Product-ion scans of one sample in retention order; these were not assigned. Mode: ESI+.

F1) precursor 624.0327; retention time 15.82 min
      Mass     Height
   331.953         20
   351.959         15
   393.970         31
   413.974         24
   415.972         20
   455.986         24
   457.981         12
   475.992         30
   477.989         50
   540.004        106
   541.006         18
   558.015         39
   622.028       1000
   624.032         22

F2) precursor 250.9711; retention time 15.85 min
      Mass     Height
    99.985        119
   114.965        145
   115.959       1000
   116.967        151
   117.962         99
   122.101        116
   133.970        145
   133.990         98
   134.975         99
   153.895         99
   164.077         99
   164.924         98
   170.918        109
   192.073        107

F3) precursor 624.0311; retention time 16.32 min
      Mass     Height
   331.952         14
   351.958         12
   393.969         32
   413.975         21
   415.971         18
   455.985         26
   475.991         28
   477.987         50
   540.004        121
   541.006         14
   558.014         37
   622.029       1000
   624.032         23

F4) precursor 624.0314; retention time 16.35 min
      Mass     Height
   289.942         11
   331.953         14
   351.958         13
   393.969         32
   413.974         22
   415.970         19
   455.985         30
   475.991         32
   477.987         49
   540.004        124
   541.005         15
   558.014         37
   622.028       1000
   624.030         19

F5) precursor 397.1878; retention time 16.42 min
      Mass     Height
   113.963        161
   114.962        145
   115.958       1000
   117.959        177
   133.968        241
   159.973        149
   243.937        169
   247.931        307
   271.930        329
   295.981        181
   309.951        165
   311.948        174
   313.199        143
   393.965        141

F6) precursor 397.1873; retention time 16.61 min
      Mass     Height
    97.968        211
   113.963        288
   115.958       1000
   157.967        184
   212.916        184
   243.936        154
   247.931        324
   267.933        154
   285.175        199
   311.945        172
   313.201        193
   316.978        168
   329.953        222
   373.958        193

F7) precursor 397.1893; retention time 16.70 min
      Mass     Height
    97.968        159
   115.959       1000
   133.968        296
   141.960        143
   159.986        140
   229.920        283
   247.928        165
   331.955        136
   333.948        124
   351.957        140
   353.951        183
   373.966        198
   375.958        137
   393.963        172

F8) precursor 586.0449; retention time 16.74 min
      Mass     Height
   288.986        128
   290.925        166
   384.821        108
   391.227        106
   393.412        131
   393.978        141
   413.977        151
   457.285        106
   482.446        106
   496.000        143
   515.694        111
   516.932        113
   558.013       1000
   586.051        245

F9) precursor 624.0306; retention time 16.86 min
      Mass     Height
   289.941         11
   331.953         16
   351.958         14
   393.968         31
   413.975         18
   415.969         19
   455.985         27
   475.991         33
   477.987         46
   540.004        138
   541.006         14
   558.014         41
   622.028       1000
   624.032         21

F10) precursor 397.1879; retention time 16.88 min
      Mass     Height
   113.963        175
   115.958       1000
   125.989        147
   133.968        188
   141.957        142
   243.936        173
   247.929        130
   248.914        132
   295.978        129
   311.942        202
   316.980        192
   332.926        126
   355.952        146
   373.968        156

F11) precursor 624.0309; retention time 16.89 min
      Mass     Height
   331.953         15
   351.959         14
   393.969         33
   413.974         23
   415.970         18
   455.985         25
   475.991         32
   477.987         50
   540.004        124
   541.006         15
   558.014         42
   622.028       1000
   624.031         21

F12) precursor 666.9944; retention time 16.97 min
      Mass     Height
   287.144         23
   351.956         30
   442.984         23
   455.983         38
   477.988         32
   483.127         23
   504.912         23
   528.023         28
   540.005        122
   558.005         30
   602.020         34
   622.026       1000
   623.026        219
   624.024         41

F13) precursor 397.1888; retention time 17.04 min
      Mass     Height
   115.959       1000
   133.968        311
   157.969        114
   184.019        110
   188.009        143
   247.930        115
   254.926        144
   295.972        134
   309.949        122
   311.941        115
   316.975        182
   331.955        121
   333.949        108
   373.966        102

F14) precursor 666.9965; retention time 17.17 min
      Mass     Height
   125.095         26
   436.224         26
   455.986         28
   475.993         32
   477.991         38
   513.737         25
   539.998        102
   558.012         37
   582.018         29
   595.822         29
   599.681         25
   602.022         45
   622.025       1000
   623.027        125

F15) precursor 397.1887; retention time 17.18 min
      Mass     Height
   113.961        214
   113.975        208
   115.959       1000
   125.992        218
   141.960        310
   243.934        184
   269.932        190
   291.942        162
   313.195        177
   313.934        165
   331.946        189
   353.958        247
   375.959        267
   393.967        231

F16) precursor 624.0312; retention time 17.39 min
      Mass     Height
   331.952         18
   351.959         11
   393.969         28
   413.975         18
   415.971         19
   455.986         29
   475.991         31
   477.987         44
   540.004        119
   541.006         19
   558.015         37
   622.029       1000
   624.031         25

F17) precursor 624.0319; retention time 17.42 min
      Mass     Height
   289.942         12
   331.952         21
   351.958         12
   393.969         27
   413.976         23
   415.971         17
   455.985         22
   475.992         29
   477.987         47
   540.004        125
   541.007         14
   558.014         35
   622.028       1000
   624.031         16

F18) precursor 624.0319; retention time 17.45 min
      Mass     Height
   289.941         11
   331.953         20
   351.958         14
   393.969         28
   413.975         15
   415.971         19
   455.986         27
   475.993         33
   477.988         49
   540.004        115
   541.007         14
   558.015         38
   622.029       1000
   624.032         21

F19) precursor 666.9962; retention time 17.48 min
      Mass     Height
   211.144         41
   331.968         43
   419.205         36
   455.713         44
   456.996         55
   463.944         38
   475.992         49
   477.990         51
   539.999        164
   541.018         38
   602.025         68
   622.025       1000
   623.030        231
   624.021         52

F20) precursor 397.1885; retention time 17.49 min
      Mass     Height
   115.959       1000
   125.986        162
   133.968        252
   229.921        143
   240.823        156
   245.930        143
   271.937        190
   288.944        133
   296.932        133
   321.937        164
   331.948        246
   351.964        143
   355.950        243
   373.957        127

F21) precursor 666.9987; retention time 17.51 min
      Mass     Height
   274.925         29
   331.955         35
   384.224         30
   437.861         31
   475.993         36
   477.984         35
   540.000        101
   540.997         40
   555.171         30
   558.013         39
   559.014         37
   602.013         48
   622.025       1000
   623.032        182

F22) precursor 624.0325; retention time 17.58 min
      Mass     Height
   289.942         12
   331.952         21
   351.959         13
   393.969         32
   413.975         19
   415.971         21
   455.985         26
   475.991         33
   477.987         50
   540.004        114
   541.007         15
   558.014         41
   622.029       1000
   624.031         21

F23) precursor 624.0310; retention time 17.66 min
      Mass     Height
   289.943         11
   331.952         20
   351.959         13
   393.969         35
   413.976         20
   415.971         17
   455.985         25
   475.992         26
   477.988         50
   540.005        128
   541.006         17
   558.014         40
   622.028       1000
   624.032         24

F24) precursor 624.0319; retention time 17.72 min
      Mass     Height
   289.943         15
   331.953         18
   351.959         17
   393.969         37
   413.975         20
   415.972         19
   455.985         22
   475.991         30
   477.987         54
   540.005        140
   541.008         16
   558.015         42
   622.029       1000
   624.032         19

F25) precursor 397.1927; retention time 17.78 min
      Mass     Height
    97.966        248
   115.959       1000
   153.966        174
   174.994        174
   184.985        181
   196.052        172
   227.024        170
   255.886        208
   273.865        176
   285.946        225
   290.919        172
   295.979        170
   311.951        170
   331.954        185

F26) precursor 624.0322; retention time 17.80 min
      Mass     Height
   289.942         14
   331.952         21
   351.959         12
   393.970         37
   413.975         23
   415.970         19
   455.985         28
   475.992         29
   477.988         48
   540.004        137
   541.006         18
   558.014         41
   622.029       1000
   624.031         20

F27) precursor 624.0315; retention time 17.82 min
      Mass     Height
   331.951         21
   351.958         18
   393.969         33
   413.975         19
   415.971         18
   455.985         29
   457.980         12
   475.993         34
   477.988         52
   540.005        120
   541.006         20
   558.015         42
   622.028       1000
   624.031         22

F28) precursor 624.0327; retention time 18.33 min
      Mass     Height
   289.943         14
   331.954         21
   351.960         13
   393.970         34
   413.975         23
   415.971         20
   455.987         32
   475.994         29
   477.987         55
   540.006        120
   541.006         16
   558.015         35
   622.029       1000
   624.033         25

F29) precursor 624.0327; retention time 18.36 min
      Mass     Height
   331.953         22
   351.958         18
   393.970         28
   413.976         23
   415.972         20
   455.986         26
   457.982         13
   475.992         35
   477.988         45
   540.004        121
   541.008         17
   558.015         37
   622.028       1000
   624.034         24

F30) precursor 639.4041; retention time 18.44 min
      Mass     Height
   107.086         48
   163.134         46
   168.032         49
   187.007         54
   250.937         44
   258.884         46
   326.164         50
   351.051         50
   369.737         57
   371.179         47
   385.918         45
   508.655         53
   572.752         53
   639.405       1000

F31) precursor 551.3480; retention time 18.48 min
      Mass     Height
   134.976         90
   211.941        104
   227.199         92
   227.985        103
   248.993        109
   255.827        100
   269.185        104
   295.040         93
   336.184         92
   354.764         98
   372.230        100
   440.103         93
   451.337        114
   551.346       1000

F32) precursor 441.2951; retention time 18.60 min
      Mass     Height
   107.092        323
   133.099        286
   142.953        309
   145.107        336
   199.054        309
   224.906        396
   291.102        290
   291.140        290
   307.139        323
   315.970        313
   328.278        295
   329.901        295
   341.181        309
   441.298       1000

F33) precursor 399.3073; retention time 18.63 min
      Mass     Height
   115.963        161
   117.958        493
   118.978        124
   119.986        133
   161.993        147
   171.172        133
   191.000        206
   195.076        125
   287.940        160
   290.933        125
   297.095        125
   301.836        124
   393.957        179
   399.308       1000

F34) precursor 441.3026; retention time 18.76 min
      Mass     Height
   104.008        145
   139.123        198
   149.099        149
   150.994        170
   153.057        145
   202.025        143
   204.995        143
   241.945        170
   270.841        168
   273.146        145
   273.195        149
   332.145        168
   439.515        177
   441.304       1000

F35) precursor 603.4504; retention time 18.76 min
      Mass     Height
   163.907         67
   177.111         70
   184.893         76
   276.891         70
   281.931         71
   298.966         66
   301.139        138
   311.317         66
   381.302         91
   382.304         65
   427.490         89
   556.338         66
   596.590         65
   603.451       1000

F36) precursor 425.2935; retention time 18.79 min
      Mass     Height
   119.082        105
   146.072        108
   154.990         95
   158.997         95
   199.027        193
   201.027         99
   215.063        105
   330.199         99
   363.126        110
   364.241         99
   377.169        117
   377.227        100
   377.285        108
   425.294       1000

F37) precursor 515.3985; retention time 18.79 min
      Mass     Height
   125.100        129
   175.997        138
   192.019        119
   249.197        135
   259.106        117
   295.216        125
   325.915        119
   327.183        123
   328.241        127
   351.669        115
   364.233        117
   455.196        117
   513.364        146
   515.397       1000

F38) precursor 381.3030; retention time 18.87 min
      Mass     Height
    97.100        504
   107.084        550
   118.097        495
   135.113        495
   139.112        587
   184.894        560
   191.001        504
   200.867        578
   205.195        560
   214.255        936
   235.246        486
   338.341       1000
   363.316        486
   379.193        615

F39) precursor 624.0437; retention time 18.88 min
      Mass     Height
   289.948         13
   331.958         19
   351.965         12
   393.977         35
   413.984         23
   415.978         21
   455.995         23
   476.002         30
   477.996         55
   540.015        125
   541.014         18
   558.025         48
   622.040       1000
   624.045         22

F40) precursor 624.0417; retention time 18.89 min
      Mass     Height
   331.957         21
   351.963         13
   393.975         44
   395.972         12
   413.982         22
   415.977         28
   455.992         32
   476.000         38
   477.995         58
   540.013        138
   541.016         19
   558.024         53
   622.038       1000
   624.042         25

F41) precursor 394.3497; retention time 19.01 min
      Mass     Height
    95.102         27
   134.098        128
   135.096         46
   136.101         22
   159.038         27
   166.068         23
   225.048         24
   230.002         22
   281.196         21
   322.250         47
   323.261         45
   324.270         39
   349.254         22
   394.348       1000

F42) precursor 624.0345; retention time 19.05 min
      Mass     Height
   289.944         15
   331.954         22
   351.960         15
   393.971         33
   413.976         18
   415.973         20
   455.988         29
   475.995         29
   477.990         48
   540.008        124
   541.009         23
   558.018         45
   622.031       1000
   624.037         28

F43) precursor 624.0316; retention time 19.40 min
      Mass     Height
   289.942         14
   331.954         17
   351.959         14
   393.971         42
   413.976         24
   415.971         21
   455.986         29
   475.993         43
   477.988         45
   540.005        117
   541.006         15
   558.015         46
   622.029       1000
   624.033         27

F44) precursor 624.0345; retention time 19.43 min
      Mass     Height
   289.943         15
   331.952         26
   351.959         17
   393.970         38
   413.976         26
   415.972         27
   455.987         32
   475.992         34
   477.987         50
   540.005        157
   541.007         17
   558.017         43
   622.029       1000
   624.031         24

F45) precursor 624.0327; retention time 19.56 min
      Mass     Height
   331.954         27
   351.960         15
   393.968         38
   413.975         27
   415.971         24
   455.985         33
   457.982         11
   475.992         36
   477.987         54
   540.004        123
   541.007         20
   558.014         46
   622.029       1000
   624.032         23

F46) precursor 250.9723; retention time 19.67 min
      Mass     Height
   113.963        159
   114.959         83
   115.959       1000
   115.983         91
   116.961        135
   124.090         97
   125.959        101
   133.992        113
   134.972        100
   137.956         89
   166.918         97
   169.932        114
   187.955         92
   210.954        111

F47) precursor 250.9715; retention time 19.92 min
      Mass     Height
   113.962         84
   114.961        138
   115.959       1000
   117.963        141
   133.969        123
   148.089         91
   161.922         74
   167.955         94
   174.993         75
   177.908         79
   179.910         82
   180.885         84
   180.905        102
   184.937        103

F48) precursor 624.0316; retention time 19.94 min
      Mass     Height
   269.936         13
   289.942         14
   331.952         19
   393.970         29
   413.975         22
   415.972         23
   455.985         30
   475.992         38
   477.987         51
   540.005        127
   541.007         19
   558.014         43
   622.029       1000
   624.032         24

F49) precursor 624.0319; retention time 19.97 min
      Mass     Height
   331.952         17
   351.958         12
   393.968         30
   413.974         20
   415.971         15
   455.985         20
   475.993         23
   477.989         44
   540.004        107
   541.008         17
   558.014         36
   622.028       1000
   624.031         25

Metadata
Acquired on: maXis
Method: organic extract, maXis
Run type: blank
Data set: Human dataset
